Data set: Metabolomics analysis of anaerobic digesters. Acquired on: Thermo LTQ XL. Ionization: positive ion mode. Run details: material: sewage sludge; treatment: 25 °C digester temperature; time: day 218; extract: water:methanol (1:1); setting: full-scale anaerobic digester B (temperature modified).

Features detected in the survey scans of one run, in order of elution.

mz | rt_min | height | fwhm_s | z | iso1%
434.008 | 11.32 | 2.5e4 | 12 | - | -
268.981 | 11.32 | 1.7e4 | 11 | - | -
146.094 | 11.32 | 8.8e3 | 9 | - | -
122.964 | 11.33 | 4.7e4 | 14 | - | -
105.001 | 11.33 | 2.5e4 | 10 | - | -
104.989 | 11.35 | 7.8e4 | 11 | - | -
104.995 | 11.35 | 7.3e4 | 12 | - | -
104.961 | 11.35 | 3.6e4 | 23 | - | -
165.113 | 11.35 | 3.0e4 | 5 | - | -
371.079 | 11.35 | 2.5e4 | 10 | - | -
123.092 | 11.35 | 2.4e4 | 7 | - | -
414.077 | 11.35 | 1.7e4 | 18 | - | -
516.011 | 11.35 | 1.2e4 | 6 | - | -
432.980 | 11.35 | 1.1e4 | 8 | - | -
105.003 | 11.36 | 1.3e4 | 8 | - | -
186.975 | 11.36 | 1.3e4 | 7 | - | -
453.082 | 11.38 | 1.8e4 | 17 | - | -
299.043 | 11.38 | 1.4e4 | 10 | - | -
114.091 | 11.38 | 1.2e4 | 9 | - | -
326.066 | 11.39 | 4.6e4 | 22 | - | -
287.116 | 11.40 | 1.3e5 | 22 | - | -
104.998 | 11.40 | 3.6e4 | 27 | - | -
392.095 | 11.40 | 2.2e4 | 12 | - | -
386.073 | 11.40 | 1.2e4 | 8 | - | -
96.921 | 11.42 | 2.7e4 | 12 | - | -
435.250 | 11.42 | 1.2e4 | 5 | - | -
120.963 | 11.43 | 1.9e4 | 21 | - | -
120.964 | 11.43 | 1.9e4 | 27 | - | -
247.129 | 11.43 | 1.8e4 | 8 | - | -
261.144 | 11.43 | 1.8e4 | 9 | - | -
464.128 | 11.43 | 1.2e4 | 11 | - | -
325.072 | 11.45 | 5.9e4 | 18 | - | -
331.081 | 11.45 | 5.8e4 | 14 | - | -
82.945 | 11.45 | 3.6e4 | 49 | - | -
364.091 | 11.45 | 1.8e4 | 11 | - | -
308.088 | 11.46 | 3.1e4 | 26 | - | -
483.621 | 11.46 | 2.6e4 | 11 | 2 | 85
451.615 | 11.46 | 1.2e4 | 18 | - | -
345.988 | 11.46 | 1.2e4 | 10 | - | -
64.022 | 11.46 | 9.8e3 | 18 | - | -
615.184 | 11.48 | 2.6e4 | 48 | - | -
242.961 | 11.48 | 1.6e4 | 18 | - | -
99.360 | 11.48 | 9.0e3 | 7 | - | -
104.109 | 11.49 | 2.8e4 | 11 | - | -
98.919 | 11.49 | 1.8e4 | 7 | - | -
74.096 | 11.51 | 3.3e4 | 9 | - | -
610.178 | 11.51 | 1.8e4 | 19 | - | -
80.947 | 11.52 | 9.5e4 | 3 | - | -
101.071 | 11.52 | 2.6e4 | 6 | - | -
120.968 | 11.52 | 1.9e4 | 3 | - | -
451.648 | 11.52 | 1.3e4 | 7 | - | -
309.099 | 11.54 | 2.3e5 | 95 | - | -
204.967 | 11.54 | 4.0e4 | 38 | - | -
428.054 | 11.54 | 3.4e4 | 38 | - | -
366.054 | 11.54 | 2.6e4 | 18 | - | -
463.624 | 11.54 | 2.6e4 | 34 | - | -
203.972 | 11.54 | 2.2e4 | 42 | - | -
121.969 | 11.54 | 2.1e4 | 22 | - | -
510.057 | 11.54 | 2.1e4 | 18 | - | -
64.001 | 11.54 | 2.0e4 | 22 | - | -
173.788 | 11.54 | 1.8e4 | 35 | - | -
65.012 | 11.54 | 1.6e4 | 11 | - | -
413.085 | 11.54 | 1.6e4 | 18 | - | -
277.062 | 11.54 | 1.5e4 | 47 | - | -
348.048 | 11.54 | 1.0e4 | 8 | - | -
180.987 | 11.55 | 5.7e4 | 7 | - | -
176.102 | 11.55 | 2.1e4 | 16 | - | -
192.024 | 11.55 | 2.0e4 | 14 | - | -
286.105 | 11.55 | 1.9e4 | 26 | - | -
105.000 | 11.55 | 1.8e4 | 6 | - | -
551.354 | 11.55 | 1.3e4 | 17 | - | -
106.996 | 11.55 | 1.3e4 | 25 | - | -
148.060 | 11.56 | 9.7e4 | 13 | - | -
268.096 | 11.56 | 3.7e4 | 26 | - | -
330.061 | 11.56 | 2.3e4 | 10 | - | -
114.091 | 11.56 | 1.8e4 | 16 | - | -
106.971 | 11.56 | 1.8e4 | 12 | - | -
260.928 | 11.58 | 2.5e4 | 35 | - | -
80.948 | 11.59 | 8.8e4 | 5 | - | -
326.067 | 11.59 | 6.3e4 | 16 | - | -
406.072 | 11.59 | 6.1e4 | 36 | - | -
140.002 | 11.59 | 2.9e4 | 6 | - | -
382.949 | 11.59 | 2.4e4 | 38 | - | -
368.052 | 11.59 | 1.1e4 | 7 | - | -
346.051 | 11.61 | 9.9e4 | 41 | - | -
324.075 | 11.61 | 2.2e4 | 13 | - | -
198.084 | 11.61 | 1.6e4 | 7 | - | -
118.086 | 11.61 | 1.4e4 | 20 | - | -
82.026 | 11.62 | 3.6e4 | 18 | - | -
288.117 | 11.62 | 2.1e4 | 41 | - | -
64.008 | 11.62 | 1.5e4 | 24 | - | -
325.073 | 11.64 | 8.8e4 | 16 | - | -
147.076 | 11.64 | 1.4e4 | 13 | - | -
136.940 | 11.65 | 3.1e5 | 5 | - | -
216.063 | 11.65 | 1.6e4 | 11 | - | -
218.943 | 11.67 | 1.1e5 | 50 | - | -
300.946 | 11.67 | 6.0e4 | 39 | - | -
165.113 | 11.67 | 4.4e4 | 10 | - | -
286.107 | 11.67 | 3.0e4 | 8 | - | -
308.105 | 11.67 | 2.6e4 | 7 | - | -
220.941 | 11.67 | 1.8e4 | 31 | - | -
121.974 | 11.67 | 1.4e4 | 23 | - | -
464.306 | 11.67 | 1.0e4 | 15 | - | -
59.059 | 11.68 | 1.6e4 | 41 | - | -
65.012 | 11.68 | 1.1e4 | 41 | - | -
568.334 | 11.68 | 1.1e4 | 7 | - | -
530.981 | 11.68 | 1.0e4 | 13 | - | -
389.214 | 11.70 | 1.7e4 | 15 | - | -
308.933 | 11.70 | 1.0e4 | 10 | - | -
158.912 | 11.70 | 9.9e3 | 18 | - | -
459.136 | 11.70 | 8.5e3 | 4 | - | -
222.151 | 11.71 | 9.2e3 | 6 | - | -
326.067 | 11.73 | 5.9e4 | 16 | - | -
360.958 | 11.73 | 2.9e4 | 63 | - | -
64.023 | 11.73 | 1.9e4 | 18 | - | -
121.969 | 11.73 | 1.7e4 | 59 | - | -
362.026 | 11.73 | 1.2e4 | 6 | - | -
180.894 | 11.73 | 1.0e4 | 11 | - | -
308.103 | 11.74 | 4.8e4 | 18 | - | -
156.042 | 11.74 | 2.1e4 | 42 | - | -
78.955 | 11.74 | 1.5e4 | 16 | - | -
611.354 | 11.74 | 1.0e4 | 6 | - | -
134.117 | 11.74 | 8.2e3 | 5 | - | -
197.075 | 11.76 | 1.3e4 | 5 | - | -
164.029 | 11.76 | 1.2e4 | 6 | - | -
122.964 | 11.77 | 6.3e4 | 48 | - | -
165.109 | 11.77 | 2.8e4 | 32 | - | -
255.017 | 11.77 | 2.2e4 | 13 | - | -
311.095 | 11.77 | 1.6e4 | 17 | - | -
420.280 | 11.77 | 1.1e4 | 26 | - | -
271.002 | 11.77 | 1.0e4 | 9 | - | -
217.061 | 11.78 | 9.7e4 | 18 | - | -
331.081 | 11.78 | 2.9e4 | 18 | - | -
226.988 | 11.78 | 2.0e4 | 18 | - | -
321.047 | 11.78 | 1.5e4 | 8 | - | -
330.058 | 11.78 | 1.2e4 | 11 | - | -
242.962 | 11.78 | 1.1e4 | 6 | - | -
239.043 | 11.80 | 4.4e4 | 8 | - | -
76.075 | 11.80 | 4.2e4 | 21 | - | -
368.051 | 11.80 | 1.1e4 | 6 | - | -
195.079 | 11.81 | 2.6e5 | 15 | 1 | 7
324.062 | 11.81 | 1.8e4 | 12 | - | -
194.728 | 11.81 | 1.2e4 | 25 | - | -
391.224 | 11.81 | 1.1e4 | 17 | - | -
165.109 | 11.83 | 4.0e4 | 13 | - | -
144.927 | 11.83 | 2.1e4 | 10 | - | -
233.035 | 11.84 | 3.9e4 | 14 | - | -
212.106 | 11.84 | 3.2e4 | 10 | - | -
268.102 | 11.84 | 2.3e4 | 16 | - | -
178.924 | 11.84 | 1.5e4 | 17 | - | -
180.894 | 11.84 | 1.4e4 | 8 | - | -
199.038 | 11.84 | 1.4e4 | 37 | - | -
76.503 | 11.84 | 8.7e3 | 7 | - | -
325.072 | 11.86 | 8.8e4 | 11 | - | -
326.067 | 11.86 | 5.8e4 | 16 | - | -
594.200 | 11.86 | 2.2e4 | 7 | - | -
106.971 | 11.86 | 1.4e4 | 17 | - | -
286.106 | 11.87 | 3.3e4 | 11 | - | -
308.087 | 11.87 | 2.2e4 | 22 | - | -
452.633 | 11.87 | 1.1e4 | 12 | - | -
136.940 | 11.89 | 3.8e5 | 7 | - | -
186.999 | 11.89 | 1.9e4 | 6 | - | -
308.103 | 11.90 | 3.4e4 | 11 | - | -
308.089 | 11.90 | 2.5e4 | 5 | - | -
164.106 | 11.90 | 1.5e4 | 14 | - | -
192.141 | 11.92 | 6.9e4 | 55 | - | -
96.921 | 11.92 | 5.7e4 | 57 | - | -
214.084 | 11.92 | 1.2e4 | 4 | - | -
325.072 | 11.93 | 8.2e4 | 6 | - | -
98.918 | 11.93 | 2.0e4 | 33 | - | -
435.250 | 11.93 | 1.9e4 | 38 | - | -
611.355 | 11.95 | 7.9e3 | 4 | - | -
82.945 | 11.96 | 2.4e4 | 30 | - | -
222.152 | 11.96 | 1.4e4 | 16 | - | -
247.128 | 11.96 | 1.3e4 | 8 | - | -
368.051 | 11.96 | 1.2e4 | 24 | - | -
104.994 | 11.98 | 3.9e4 | 7 | - | -
611.172 | 11.98 | 1.9e4 | 23 | - | -
391.284 | 11.98 | 1.3e4 | 30 | - | -
414.321 | 11.98 | 8.6e3 | 7 | - | -
112.895 | 11.99 | 2.1e4 | 31 | - | -
153.063 | 11.99 | 7.9e3 | 7 | - | -
180.987 | 12.01 | 4.2e4 | 6 | - | -
308.089 | 12.01 | 3.5e4 | 11 | - | -
375.250 | 12.01 | 1.4e4 | 21 | - | -
609.175 | 12.02 | 5.9e4 | 65 | - | -
595.196 | 12.02 | 3.1e4 | 31 | - | -
114.091 | 12.02 | 1.5e4 | 35 | - | -
601.690 | 12.02 | 1.0e4 | 15 | - | -
283.069 | 12.02 | 8.2e3 | 8 | - | -
146.093 | 12.03 | 1.0e4 | 16 | - | -
286.098 | 12.05 | 1.6e4 | 33 | - | -
200.023 | 12.06 | 2.2e5 | 36 | - | -
326.067 | 12.06 | 6.3e4 | 26 | - | -
121.969 | 12.06 | 1.6e4 | 6 | - | -
442.961 | 12.06 | 9.8e3 | 6 | - | -
150.094 | 12.06 | 8.9e3 | 8 | - | -
308.105 | 12.08 | 2.5e4 | 19 | - | -
324.076 | 12.08 | 1.6e4 | 22 | - | -
288.119 | 12.08 | 1.4e4 | 15 | - | -
144.927 | 12.08 | 1.2e4 | 17 | - | -
593.201 | 12.09 | 1.5e5 | 109 | 1 | 27
138.938 | 12.09 | 3.6e4 | 37 | - | -
268.103 | 12.09 | 2.9e4 | 19 | - | -
268.098 | 12.09 | 1.8e4 | 8 | - | -
121.974 | 12.09 | 8.7e3 | 9 | - | -
165.109 | 12.11 | 4.4e4 | 7 | - | -
610.178 | 12.11 | 1.9e4 | 25 | - | -
265.111 | 12.11 | 1.1e4 | 12 | - | -
246.206 | 12.11 | 1.0e4 | 4 | - | -
384.025 | 12.11 | 9.5e3 | 5 | - | -
81.987 | 12.12 | 7.4e4 | 55 | - | -
101.071 | 12.12 | 2.2e4 | 23 | - | -
463.305 | 12.12 | 2.1e4 | 8 | - | -
106.971 | 12.12 | 1.3e4 | 17 | - | -
459.635 | 12.12 | 8.0e3 | 6 | - | -
158.912 | 12.14 | 1.1e4 | 8 | - | -
90.091 | 12.14 | 1.0e4 | 8 | - | -
78.955 | 12.15 | 2.2e4 | 9 | - | -
471.356 | 12.15 | 1.1e4 | 5 | - | -
362.025 | 12.15 | 9.5e3 | 17 | - | -
325.073 | 12.17 | 1.0e5 | 60 | - | -
242.284 | 12.17 | 3.2e4 | 9 | - | -
212.086 | 12.17 | 3.0e4 | 34 | - | -
105.110 | 12.17 | 9.6e3 | 10 | - | -
286.122 | 12.18 | 3.6e4 | 11 | - | -
458.635 | 12.18 | 3.1e4 | 37 | - | -
118.086 | 12.18 | 2.3e4 | 12 | - | -
324.061 | 12.18 | 1.5e4 | 21 | - | -
164.103 | 12.18 | 8.3e3 | 10 | - | -
112.896 | 12.20 | 1.4e4 | 6 | - | -
165.109 | 12.27 | 5.5e4 | 11 | - | -
451.647 | 12.27 | 1.6e4 | 23 | - | -
90.091 | 12.27 | 1.3e4 | 19 | - | -
611.355 | 12.27 | 8.5e3 | 8 | - | -
268.097 | 12.29 | 4.7e4 | 4 | 1 | 24
594.205 | 12.29 | 3.6e4 | 17 | - | -
346.163 | 12.29 | 1.9e4 | 51 | - | -
331.081 | 12.29 | 1.7e4 | 14 | - | -
96.921 | 12.30 | 3.8e4 | 5 | - | -
308.089 | 12.30 | 2.7e4 | 16 | - | -
212.086 | 12.30 | 2.6e4 | 19 | - | -
112.895 | 12.30 | 2.2e4 | 20 | - | -
151.096 | 12.30 | 2.1e4 | 20 | - | -
204.967 | 12.30 | 1.1e4 | 12 | - | -
80.947 | 12.31 | 4.5e4 | 12 | - | -
345.169 | 12.31 | 2.0e4 | 23 | - | -
240.015 | 12.31 | 8.0e3 | 11 | - | -
382.028 | 12.33 | 2.3e4 | 61 | - | -
286.106 | 12.34 | 3.3e4 | 27 | - | -
122.945 | 12.34 | 1.0e4 | 8 | - | -
287.121 | 12.34 | 8.4e3 | 10 | - | -
348.049 | 12.34 | 8.3e3 | 9 | - | -
60.045 | 12.34 | 8.0e3 | 8 | - | -
286.107 | 12.36 | 5.3e4 | 8 | - | -
697.524 | 12.36 | 2.1e4 | 7 | - | -
386.073 | 12.36 | 1.9e4 | 10 | - | -
62.981 | 12.36 | 1.1e4 | 11 | - | -
268.103 | 12.37 | 2.8e4 | 26 | - | -
459.634 | 12.37 | 1.2e4 | 9 | - | -
420.279 | 12.37 | 1.1e4 | 5 | - | -
362.025 | 12.37 | 1.0e4 | 7 | - | -
344.166 | 12.39 | 2.9e5 | 44 | - | -
451.150 | 12.39 | 2.7e4 | 29 | - | -
697.522 | 12.39 | 1.5e4 | 12 | - | -
508.331 | 12.39 | 1.4e4 | 11 | - | -
173.078 | 12.39 | 8.2e3 | 8 | - | -
308.106 | 12.40 | 1.5e4 | 5 | - | -
214.083 | 12.40 | 1.3e4 | 45 | - | -
359.265 | 12.40 | 1.3e4 | 11 | - | -
142.938 | 12.40 | 9.5e3 | 18 | - | -
123.091 | 12.42 | 1.4e5 | 20 | 1 | 6
286.108 | 12.42 | 3.3e4 | 6 | - | -
164.107 | 12.42 | 2.9e4 | 12 | - | -
308.089 | 12.42 | 2.4e4 | 4 | - | -
114.892 | 12.42 | 7.8e3 | 4 | - | -
287.116 | 12.43 | 2.8e5 | 123 | - | -
205.081 | 12.43 | 1.2e4 | 8 | - | -
105.996 | 12.45 | 1.5e4 | 18 | - | -
384.025 | 12.45 | 1.1e4 | 19 | - | -
458.347 | 12.46 | 1.5e4 | 33 | - | -
286.099 | 12.46 | 1.5e4 | 16 | - | -
64.017 | 12.46 | 1.0e4 | 10 | - | -
306.263 | 12.46 | 8.2e3 | 9 | - | -
459.137 | 12.48 | 1.8e4 | 35 | - | -
131.162 | 12.48 | 8.2e3 | 10 | - | -
118.086 | 12.52 | 1.6e4 | 8 | - | -
551.354 | 12.52 | 1.4e4 | 44 | - | -
327.070 | 12.52 | 1.1e4 | 9 | - | -
270.094 | 12.52 | 8.8e3 | 18 | - | -
288.110 | 12.54 | 1.6e5 | 120 | - | -
80.947 | 12.54 | 2.3e4 | 9 | - | -
217.104 | 12.54 | 1.0e4 | 12 | - | -
123.940 | 12.54 | 8.2e3 | 5 | - | -
150.094 | 12.55 | 9.1e3 | 11 | - | -
165.109 | 12.57 | 8.2e4 | 16 | - | -
268.098 | 12.57 | 2.8e4 | 20 | - | -
83.060 | 12.57 | 1.1e4 | 6 | - | -
269.096 | 12.57 | 9.2e3 | 14 | - | -
101.070 | 12.58 | 4.3e4 | 12 | - | -
507.328 | 12.58 | 4.2e4 | 19 | - | -
219.097 | 12.58 | 1.7e4 | 12 | - | -
98.918 | 12.58 | 1.5e4 | 38 | - | -
286.127 | 12.58 | 1.4e4 | 15 | - | -
611.354 | 12.58 | 1.2e4 | 13 | - | -
601.690 | 12.58 | 1.0e4 | 10 | - | -
136.940 | 12.60 | 3.2e5 | 12 | - | -
212.086 | 12.60 | 3.5e4 | 27 | - | -
164.106 | 12.60 | 2.5e4 | 12 | - | -
594.204 | 12.60 | 2.2e4 | 13 | - | -
114.892 | 12.60 | 1.0e4 | 4 | - | -
362.025 | 12.60 | 9.5e3 | 9 | - | -
194.726 | 12.60 | 8.6e3 | 58 | - | -
164.049 | 12.60 | 8.2e3 | 4 | - | -
286.120 | 12.61 | 3.7e4 | 18 | - | -
286.107 | 12.61 | 3.7e4 | 19 | - | -
345.170 | 12.61 | 2.7e4 | 24 | - | -
324.079 | 12.61 | 1.5e4 | 6 | - | -
311.095 | 12.61 | 9.9e3 | 20 | - | -
153.063 | 12.61 | 9.3e3 | 8 | - | -
308.089 | 12.63 | 2.0e4 | 25 | - | -
601.189 | 12.63 | 1.6e4 | 12 | - | -
402.047 | 12.63 | 1.3e4 | 42 | - | -
266.157 | 12.63 | 1.0e4 | 11 | - | -
449.216 | 12.64 | 3.0e4 | 52 | - | -
324.061 | 12.64 | 1.2e4 | 7 | - | -
286.098 | 12.64 | 1.2e4 | 17 | - | -
269.101 | 12.64 | 1.0e4 | 14 | - | -
207.159 | 12.64 | 9.9e3 | 15 | - | -
326.067 | 12.65 | 7.9e4 | 36 | - | -
324.077 | 12.65 | 1.9e4 | 23 | - | -
158.921 | 12.65 | 1.2e4 | 36 | - | -
164.116 | 12.65 | 1.2e4 | 12 | - | -
114.091 | 12.67 | 1.0e4 | 8 | - | -
136.940 | 12.68 | 2.9e5 | 53 | - | -
123.091 | 12.68 | 2.0e5 | 20 | - | -
80.947 | 12.68 | 1.9e4 | 7 | - | -
120.964 | 12.68 | 1.3e4 | 14 | - | -
268.082 | 12.68 | 8.5e3 | 9 | - | -
241.050 | 12.68 | 8.3e3 | 6 | - | -
176.139 | 12.70 | 2.5e4 | 38 | - | -
80.947 | 12.73 | 2.6e4 | 12 | - | -
187.107 | 12.73 | 7.8e3 | 6 | - | -
288.202 | 12.74 | 3.2e4 | 21 | - | -
114.091 | 12.74 | 1.5e4 | 57 | - | -
258.110 | 12.74 | 1.3e4 | 5 | - | -
288.116 | 12.76 | 1.8e4 | 10 | - | -
459.136 | 12.76 | 1.4e4 | 6 | - | -
546.399 | 12.76 | 1.0e4 | 7 | - | -
508.331 | 12.76 | 9.9e3 | 19 | - | -
261.131 | 12.76 | 9.8e3 | 17 | - | -
384.025 | 12.76 | 9.7e3 | 10 | - | -
601.188 | 12.76 | 9.5e3 | 7 | - | -
240.015 | 12.76 | 9.0e3 | 32 | - | -
286.107 | 12.77 | 3.3e4 | 12 | - | -
345.170 | 12.77 | 2.2e4 | 28 | - | -
165.109 | 12.79 | 9.6e4 | 13 | - | -
142.948 | 12.79 | 9.1e3 | 9 | - | -
124.086 | 12.80 | 9.5e3 | 8 | - | -
132.102 | 12.80 | 8.4e3 | 10 | - | -
206.046 | 12.82 | 1.0e4 | 9 | - | -
297.990 | 12.82 | 8.8e3 | 10 | - | -
123.091 | 12.83 | 2.0e5 | 4 | - | -
288.117 | 12.83 | 2.8e4 | 16 | - | -
595.198 | 12.83 | 1.0e4 | 16 | - | -
192.141 | 12.85 | 9.8e4 | 52 | - | -
136.941 | 12.85 | 9.9e3 | 10 | - | -
199.180 | 12.86 | 1.0e4 | 19 | - | -
82.026 | 12.88 | 1.9e4 | 22 | - | -
164.079 | 12.88 | 1.0e4 | 18 | - | -
164.140 | 12.88 | 9.9e3 | 15 | - | -
165.115 | 12.88 | 8.9e3 | 8 | - | -
178.125 | 12.89 | 4.9e4 | 43 | - | -
158.012 | 12.89 | 3.0e4 | 12 | - | -
146.093 | 12.89 | 1.9e4 | 7 | - | -
261.130 | 12.89 | 8.8e3 | 11 | - | -
165.109 | 12.91 | 1.2e5 | 8 | - | -
101.071 | 12.91 | 4.9e4 | 26 | - | -
286.097 | 12.91 | 1.3e4 | 5 | - | -
286.128 | 12.91 | 1.1e4 | 7 | - | -
243.287 | 12.91 | 9.7e3 | 28 | - | -
60.057 | 12.91 | 8.8e3 | 11 | - | -
96.921 | 12.92 | 3.1e4 | 44 | - | -
364.091 | 12.92 | 3.1e4 | 56 | - | -
268.103 | 12.92 | 2.5e4 | 34 | - | -
610.179 | 12.92 | 8.0e3 | 4 | - | -
309.098 | 12.94 | 7.8e4 | 9 | - | -
204.141 | 12.94 | 3.1e4 | 34 | - | -
458.636 | 12.94 | 1.9e4 | 14 | - | -
308.102 | 12.94 | 1.6e4 | 6 | - | -
286.130 | 12.94 | 1.1e4 | 6 | - | -
326.066 | 12.95 | 5.0e4 | 28 | - | -
286.123 | 12.95 | 2.6e4 | 13 | - | -
64.016 | 12.95 | 2.5e4 | 6 | - | -
146.018 | 12.95 | 1.4e4 | 16 | - | -
375.250 | 12.95 | 7.9e3 | 10 | - | -
64.016 | 12.97 | 2.2e4 | 4 | - | -
123.091 | 12.98 | 2.4e5 | 10 | - | -
65.019 | 12.98 | 2.8e4 | 20 | - | -
611.354 | 12.98 | 1.5e4 | 16 | - | -
